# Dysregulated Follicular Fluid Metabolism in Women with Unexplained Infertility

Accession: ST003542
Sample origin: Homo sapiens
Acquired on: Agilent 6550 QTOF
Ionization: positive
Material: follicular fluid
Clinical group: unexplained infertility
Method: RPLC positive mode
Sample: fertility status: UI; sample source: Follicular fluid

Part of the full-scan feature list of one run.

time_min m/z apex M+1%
0.46 141.9579 4.3e2 -
0.49 241.0493 5.2e2 -
0.49 240.0544 4.0e2 -
0.51 126.0543 4.5e2 -
0.51 245.1003 3.7e2 -
0.51 594.5300 3.3e2 -
0.51 218.0210 3.0e2 -
0.51 117.0492 2.8e2 -
0.52 257.0598 4.7e2 -
0.52 267.0785 3.9e2 -
0.52 215.0899 3.5e2 -
0.52 134.8860 3.2e2 -
0.54 164.0504 4.1e2 -
0.54 265.0598 4.0e2 -
0.54 536.5734 3.6e2 -
0.56 146.0677 6.6e2 -
0.56 136.9942 4.5e2 -
0.57 202.1785 4.8e2 -
0.59 174.1111 6.3e2 -
0.59 407.1072 5.3e2 -
0.59 279.2303 5.1e2 -
0.59 237.1468 4.5e2 -
0.59 540.5918 3.6e2 -
0.59 147.1154 2.9e2 -
0.63 107.0584 1.3e3 -
0.63 146.0599 7.5e2 -
0.63 103.0538 5.9e2 -
0.63 173.0566 5.0e2 -
0.63 128.0683 4.8e2 -
0.63 134.0602 4.5e2 -
0.63 142.9826 4.1e2 -
0.63 279.1565 2.5e2 -
0.64 120.0886 7.4e2 -
0.64 161.0588 6.4e2 -
0.64 392.9502 3.8e2 -
0.68 153.0557 5.7e2 -
0.68 197.0775 5.0e2 -
0.68 109.0278 4.9e2 -
0.68 231.0840 3.2e2 -
0.68 255.1071 3.0e2 -
0.69 157.0696 6.3e2 -
0.69 207.0791 5.4e2 -
0.71 147.0530 1.2e3 -
0.71 253.1050 4.3e2 -
0.71 192.8438 4.0e2 -
0.71 181.1211 3.8e2 -
0.71 223.0920 3.0e2 -
0.73 114.0561 5.4e2 -
0.73 155.0410 3.8e2 -
0.73 482.6347 3.5e2 -
0.73 198.8609 3.1e2 -
0.73 192.9281 3.1e2 -
0.74 201.0997 6.3e2 -
0.74 165.0650 4.6e2 -
0.74 193.0829 4.0e2 -
0.74 129.0686 3.2e2 -
0.76 102.0548 4.4e2 -
0.76 126.0644 4.0e2 -
0.76 536.5737 3.0e2 -
0.78 101.0195 5.8e2 -
0.78 124.0758 3.6e2 -
0.78 334.1047 3.4e2 -
0.78 392.9502 3.0e2 -
0.79 136.0446 5.1e2 -
0.79 161.0947 4.4e2 -
0.79 392.2869 3.0e2 -
0.81 208.1321 6.2e2 -
0.81 255.0453 4.5e2 -
0.81 434.8564 3.2e2 -
0.83 374.9787 4.8e2 -
0.83 209.1153 4.8e2 -
0.83 140.0345 4.6e2 -
0.83 191.1043 3.9e2 -
0.83 207.0972 3.8e2 -
0.84 151.0378 5.8e2 -
0.84 153.0597 4.9e2 -
0.84 166.0850 4.0e2 -
0.84 281.2457 3.3e2 -
0.84 218.0217 3.0e2 -
0.88 258.8149 3.8e2 -
0.88 544.5887 3.1e2 -
0.89 149.0593 1.0e3 -
0.89 223.1302 5.1e2 -
0.89 213.0731 4.0e2 -
0.89 171.1009 4.0e2 -
0.91 229.0839 6.9e2 -
0.91 120.0491 6.3e2 -
0.91 542.5906 3.7e2 -
0.93 125.1054 5.7e2 -
0.93 109.0278 4.2e2 -
0.94 107.0585 1.2e3 -
0.94 112.0831 5.0e2 -
0.94 364.7206 4.9e2 -
0.98 137.1317 4.7e2 -
0.99 132.8886 4.6e2 -
0.99 169.1216 2.9e2 -
1.06 117.9927 1.1e4 -
1.06 191.0135 9.3e3 -
1.06 114.0155 8.9e3 -
1.06 201.0421 8.6e3 -
1.06 134.9685 6.8e3 -
1.06 205.0461 6.1e3 -
1.06 157.0715 6.0e3 -
1.06 148.9439 5.4e3 -
1.06 143.9995 4.9e3 -
1.06 144.0425 4.7e3 -
1.06 145.0351 4.2e3 -
1.06 235.0732 4.0e3 -
1.06 158.0204 3.5e3 -
1.06 199.0905 3.4e3 -
1.06 193.0095 3.3e3 -
1.06 173.0118 2.8e3 -
1.06 120.9870 2.5e3 -
1.06 123.0416 2.3e3 -
1.06 174.0550 2.3e3 -
1.06 131.9292 2.2e3 -
1.06 150.9415 1.4e3 -
1.06 193.0455 1.4e3 -
1.06 189.9709 1.1e3 -
1.06 206.9859 8.6e2 -
1.12 219.0250 7.9e3 -
1.12 168.0499 4.9e3 -
1.12 188.0345 4.8e3 -
1.12 115.0066 4.4e3 -
1.12 127.5561 2.4e3 -
1.12 157.0161 2.1e3 -
1.12 107.5445 2.0e3 -
1.12 125.9856 1.9e3 -
1.12 173.0569 1.9e3 -
1.12 254.8221 1.2e3 -
1.12 184.0272 1.2e3 -
1.12 112.9776 1.2e3 -
1.12 211.0175 1.2e3 -
1.12 225.1082 9.6e2 -
1.12 141.9581 6.1e2 -
1.12 139.9871 5.8e2 -
1.18 187.0273 3.8e3 -
1.18 171.0600 1.9e3 -
1.18 138.0887 1.6e3 -
1.18 261.1297 1.6e3 -
1.18 197.0763 1.5e3 -
1.18 225.0718 1.3e3 -
1.18 179.0293 8.9e2 -
1.18 165.0525 7.5e2 -
1.24 156.0758 1.3e4 -
1.24 110.0704 1.1e4 -
1.24 181.1072 6.2e3 -
1.24 127.0722 3.8e3 -
1.24 266.1221 3.5e3 -
1.24 181.0245 3.5e3 -
1.24 262.1272 3.2e3 -
1.24 204.0968 3.1e3 -
1.24 184.0599 1.9e3 -
1.24 206.0994 1.8e3 -
1.24 285.0649 1.7e3 -
1.24 191.1104 1.3e3 -
1.24 147.1118 9.3e2 -
1.31 282.1183 9.9e3 16
1.31 175.1432 8.4e3 -
1.31 352.1630 4.8e3 -
1.31 144.0794 4.7e3 -
1.31 227.0781 3.1e3 -
1.31 133.0311 1.9e3 -
1.31 166.0519 1.7e3 -
1.31 328.1380 9.3e2 -
1.31 140.9856 8.7e2 -
1.31 310.1273 8.1e2 -
1.31 240.0858 7.1e2 -
1.31 106.0655 6.4e2 -
1.31 208.1315 5.0e2 -
1.31 199.9993 3.9e2 -
1.38 136.0476 1.1e4 -
1.38 205.0958 6.9e3 -
1.38 150.0763 6.4e3 -
1.38 249.1059 5.7e3 -
1.38 162.0751 5.5e3 -
1.38 276.1427 3.2e3 -
1.38 151.0609 2.9e3 -
1.38 194.9630 1.5e3 -
1.38 396.1605 1.5e3 -
1.38 265.0795 7.1e2 -
1.38 142.9380 5.3e2 -
1.42 106.0856 4.7e3 -
1.42 294.1533 2.1e3 -
1.42 144.0646 2.1e3 -
1.42 289.0457 1.5e3 -
1.42 291.0434 7.1e2 -
1.42 189.9911 6.6e2 -
1.42 284.8683 5.9e2 -
1.47 129.0652 9.4e3 -
1.47 100.0755 7.8e3 8
1.47 218.1124 4.7e3 13
1.47 360.1644 3.6e3 26
1.47 362.1686 3.1e3 -
1.47 149.0440 2.3e3 -
1.47 188.1747 1.9e3 -
1.47 260.1115 1.9e3 -
1.47 278.1224 1.4e3 -
1.47 133.0441 1.2e3 -
1.47 174.1482 9.0e2 -
